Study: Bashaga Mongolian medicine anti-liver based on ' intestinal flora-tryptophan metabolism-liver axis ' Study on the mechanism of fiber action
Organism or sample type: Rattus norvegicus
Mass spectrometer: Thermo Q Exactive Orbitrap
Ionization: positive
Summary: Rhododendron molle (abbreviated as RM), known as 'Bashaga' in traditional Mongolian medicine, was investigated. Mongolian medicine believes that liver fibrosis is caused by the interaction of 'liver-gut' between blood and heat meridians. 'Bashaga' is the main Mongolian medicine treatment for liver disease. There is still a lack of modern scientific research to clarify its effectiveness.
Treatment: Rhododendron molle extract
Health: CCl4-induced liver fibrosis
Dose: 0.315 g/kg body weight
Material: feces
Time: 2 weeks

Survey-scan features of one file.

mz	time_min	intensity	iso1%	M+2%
323.1850	3.93	4.9e5	-	-
455.2793	3.93	4.4e5	-	-
412.2926	3.93	4.1e5	-	-
107.0496	3.93	4.0e5	-	-
263.1279	3.93	3.8e5	-	-
367.2260	3.93	3.5e5	-	-
451.2829	3.93	3.5e5	-	-
383.2938	3.93	3.4e5	-	-
381.2275	3.93	3.4e5	-	-
345.2062	3.93	3.2e5	-	-
357.2059	3.93	2.9e5	-	-
480.3169	3.96	1.4e6	-	-
211.0965	3.96	1.3e6	-	-
909.4248	3.96	9.3e5	58	-
219.1380	3.96	9.1e5	-	-
237.1485	3.96	8.4e5	-	-
239.0551	3.96	4.9e5	-	-
326.1960	3.96	4.0e5	-	-
363.1799	4.00	2.1e6	-	-
267.1379	4.00	1.2e6	-	-
327.1591	4.00	1.1e6	-	-
639.2903	4.00	1.0e6	-	-
403.3529	4.00	8.4e5	-	-
444.2254	4.00	6.9e5	-	-
195.0654	4.00	5.6e5	-	-
661.2730	4.00	5.4e5	-	-
399.1424	4.00	4.5e5	-	-
635.3071	4.03	2.5e6	38	-
432.2414	4.03	1.7e6	-	-
602.2226	4.03	1.5e6	44	-
463.3892	4.03	1.3e6	-	-
607.3118	4.03	9.5e5	-	-
567.1858	4.03	8.8e5	-	-
394.1859	4.03	7.2e5	-	-
585.1966	4.03	6.7e5	-	-
303.1338	4.03	6.3e5	-	-
657.2888	4.03	5.8e5	-	-
221.1172	4.03	5.1e5	-	-
305.1750	4.03	4.6e5	-	-
275.1641	4.03	4.1e5	-	-
295.1905	4.03	3.6e5	-	-
261.1850	4.03	3.5e5	-	-
309.1694	4.03	3.4e5	-	-
379.2115	4.03	3.0e5	-	-
435.2369	4.03	2.3e5	-	-
442.2097	4.07	1.3e6	39	-
411.2358	4.07	6.5e5	-	-
414.3068	4.11	1.3e6	-	-
252.1230	4.11	1.2e6	-	-
335.2216	4.11	1.2e6	-	-
675.3048	4.11	1.1e6	-	-
317.2110	4.11	9.3e5	-	-
499.3050	4.11	8.7e5	-	-
273.1849	4.11	6.5e5	-	-
299.2368	4.11	5.6e5	-	-
405.1904	4.11	5.0e5	-	-
412.3055	4.11	4.9e5	-	-
401.2321	4.11	4.9e5	-	-
323.2580	4.11	4.8e5	-	-
168.0737	4.11	4.6e5	-	-
375.2533	4.11	4.5e5	-	-
491.2999	4.11	4.5e5	-	-
253.1950	4.11	4.1e5	-	-
305.2474	4.11	3.9e5	-	-
341.2688	4.11	3.4e5	-	-
257.1899	4.11	3.3e5	-	-
337.2010	4.11	3.2e5	-	-
114.0737	4.11	3.1e5	-	-
130.9665	4.11	2.7e5	-	-
166.9908	4.11	2.2e5	-	-
487.3416	4.14	2.1e6	-	-
365.2324	4.14	1.8e6	20	-
331.2265	4.14	1.6e6	-	-
221.1537	4.14	1.6e6	-	-
369.2423	4.14	1.5e6	-	-
447.3105	4.14	1.5e6	37	-
609.2300	4.14	1.5e6	-	-
235.0965	4.14	1.4e6	-	-
371.1489	4.14	1.4e6	-	-
427.2840	4.14	1.2e6	-	-
465.3001	4.14	1.2e6	-	-
611.3433	4.14	1.2e6	41	-
443.2794	4.14	1.0e6	-	-
298.0735	4.14	9.7e5	-	-
351.2165	4.14	9.4e5	-	-
353.2322	4.14	9.4e5	-	-
423.2891	4.14	9.3e5	-	-
407.1699	4.14	9.1e5	-	-
351.2318	4.14	9.1e5	-	-
385.2373	4.14	9.0e5	-	-
359.2579	4.14	8.8e5	-	-
500.3581	4.14	8.6e5	-	-
349.2010	4.14	8.3e5	-	-
139.1118	4.14	7.9e5	-	-
375.1803	4.14	7.9e5	-	-
257.1745	4.14	7.4e5	-	-
341.2474	4.14	7.2e5	-	-
449.3262	4.14	7.2e5	-	-
189.1639	4.14	7.1e5	-	-
477.3211	4.14	6.5e5	-	-
339.2529	4.14	6.4e5	-	-
505.3153	4.14	6.2e5	-	-
461.2887	4.14	5.9e5	-	-
331.1902	4.14	5.7e5	-	-
315.1224	4.14	5.5e5	-	-
433.3315	4.14	5.5e5	-	-
303.1953	4.14	5.1e5	-	-
285.1849	4.14	4.9e5	-	-
315.1955	4.14	4.8e5	-	-
297.1693	4.14	4.7e5	-	-
563.3554	4.14	4.3e5	-	-
643.3333	4.14	4.2e5	-	-
357.2427	4.14	4.2e5	-	-
419.2422	4.14	4.2e5	-	-
157.1013	4.14	3.8e5	-	-
171.1168	4.14	3.7e5	-	-
191.1432	4.14	3.7e5	-	-
565.3709	4.14	3.6e5	-	-
477.2830	4.14	3.6e5	-	-
413.2685	4.14	3.3e5	-	-
399.2722	4.14	3.3e5	-	-
585.2322	4.14	3.2e5	-	-
177.1638	4.14	2.9e5	-	-
287.0913	4.18	1.5e6	-	-
333.2422	4.18	1.4e6	-	-
451.3202	4.18	1.2e6	41	-
617.2483	4.18	1.1e6	46	-
190.0500	4.18	1.1e6	-	-
181.0859	4.18	9.6e5	-	-
239.1642	4.18	9.4e5	-	-
293.1856	4.18	6.2e5	-	-
277.1798	4.18	5.6e5	-	-
429.1522	4.18	5.6e5	-	-
419.1699	4.18	5.4e5	-	-
645.2532	4.18	3.5e5	-	-
411.2889	4.21	1.6e6	-	-
212.1278	4.21	8.5e5	-	-
281.1380	4.21	8.1e5	-	-
373.3052	4.21	7.6e5	-	-
420.2739	4.21	3.8e5	-	-
249.1121	4.25	1.3e6	-	-
442.3163	4.25	1.2e6	-	-
303.2317	4.25	6.1e5	-	-
335.2365	4.25	6.1e5	-	-
385.1279	4.25	5.9e5	-	-
435.2734	4.25	4.9e5	-	-
317.2473	4.25	3.9e5	-	-
411.2584	4.25	3.8e5	-	-
613.3587	4.29	2.1e6	31	-
427.2666	4.29	1.3e6	-	-
321.2423	4.29	9.0e5	-	-
408.3944	4.29	8.8e5	-	-
357.3108	4.29	7.9e5	-	-
384.2378	4.29	6.7e5	-	-
428.2873	4.29	4.5e5	-	-
597.2319	4.29	4.5e5	-	-
615.2431	4.29	4.3e5	-	-
433.2949	4.29	3.7e5	-	-
489.2841	4.29	3.6e5	-	-
269.1899	4.29	3.5e5	-	-
367.2478	4.29	2.9e5	-	-
307.2629	4.29	2.2e5	-	-
403.2477	4.32	1.7e6	37	-
275.2004	4.32	1.6e6	15	-
417.2631	4.32	1.4e6	22	-
401.2684	4.32	1.3e6	-	-
333.2059	4.32	1.3e6	-	-
474.3297	4.32	1.1e6	-	-
287.2003	4.32	9.2e5	22	-
399.2527	4.32	7.9e5	-	-
414.3207	4.32	6.0e5	-	-
457.2563	4.32	6.0e5	-	-
359.2216	4.32	5.1e5	-	-
409.2199	4.32	4.8e5	-	-
383.2575	4.32	4.7e5	-	-
381.2267	4.32	2.9e5	-	-
131.9743	4.32	2.6e5	-	-
124.0395	4.32	2.4e5	-	-
122.0967	4.36	1.6e6	-	-
401.1598	4.36	1.4e6	27	-
466.2334	4.36	1.3e6	-	-
247.1803	4.36	1.3e6	-	-
164.1071	4.36	9.8e5	-	-
387.1436	4.36	8.0e5	-	-
361.2371	4.36	6.6e5	-	-
111.9848	4.36	2.7e5	-	-
462.2925	4.36	2.4e5	-	-
507.3312	4.36	2.3e5	-	-
153.0110	4.36	2.2e5	-	-
367.3318	4.39	1.8e6	-	-
472.3484	4.39	1.4e6	-	-
219.1015	4.39	9.0e5	-	-
245.1536	4.39	8.6e5	-	-
214.2529	4.39	7.7e5	-	-
149.0962	4.39	5.9e5	-	-
246.0583	4.43	2.2e6	-	-
297.2423	4.43	1.9e6	-	-
817.5816	4.43	1.6e6	-	-
421.2580	4.43	8.9e5	-	-
463.2137	4.43	7.6e5	-	-
